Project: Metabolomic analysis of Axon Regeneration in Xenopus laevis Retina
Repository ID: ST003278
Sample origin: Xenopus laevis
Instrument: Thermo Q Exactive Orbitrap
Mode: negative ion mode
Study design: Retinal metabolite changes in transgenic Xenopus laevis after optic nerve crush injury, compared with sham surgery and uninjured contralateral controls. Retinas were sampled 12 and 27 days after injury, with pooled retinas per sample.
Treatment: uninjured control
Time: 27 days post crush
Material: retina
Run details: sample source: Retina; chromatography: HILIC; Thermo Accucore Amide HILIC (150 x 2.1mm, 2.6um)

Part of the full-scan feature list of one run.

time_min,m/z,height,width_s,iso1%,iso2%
13.76,214.135,8.0e3,4,-,-
13.76,262.976,7.6e3,4,-,-
13.76,200.119,7.5e3,4,-,-
13.76,316.948,7.0e3,4,-,-
13.76,116.927,6.9e3,4,-,-
13.76,135.970,6.7e3,5,-,-
13.76,469.713,6.3e3,4,-,-
13.76,177.844,6.2e3,5,-,-
13.76,190.894,5.7e3,5,-,-
13.76,413.650,5.5e3,4,-,-
13.76,238.932,5.5e3,12,-,-
13.76,138.859,5.4e3,5,-,-
13.76,173.084,5.0e3,5,-,-
13.76,153.868,4.9e3,4,-,-
13.76,150.886,4.9e3,5,-,-
13.76,152.883,4.6e3,5,-,-
13.76,125.898,4.6e3,4,-,-
13.76,182.022,4.5e3,6,-,-
13.76,197.038,3.9e3,5,-,-
13.76,383.157,3.9e3,5,-,-
13.76,182.988,3.5e3,5,-,-
13.76,118.930,3.4e3,4,-,-
13.76,384.936,3.3e3,5,-,-
13.76,306.919,3.0e3,6,-,-
13.76,261.813,2.9e3,9,-,-
13.76,203.844,2.7e3,9,-,-
13.76,311.169,2.7e3,24,-,-
13.76,231.071,2.1e3,5,-,-
13.76,298.943,2.1e3,9,-,-
13.76,282.067,1.8e3,13,-,-
13.76,228.903,1.6e3,13,-,-
13.76,164.899,1.5e3,7,-,-
13.76,287.084,1.4e3,21,-,-
13.76,188.971,1.4e3,12,-,-
13.76,157.862,1.2e3,5,-,-
13.78,70.945,2.3e3,25,-,-
13.78,155.865,2.2e3,5,-,-
13.80,87.712,1.5e3,34,-,-
13.87,257.819,3.5e4,7,-,-
13.87,180.972,2.1e4,4,-,-
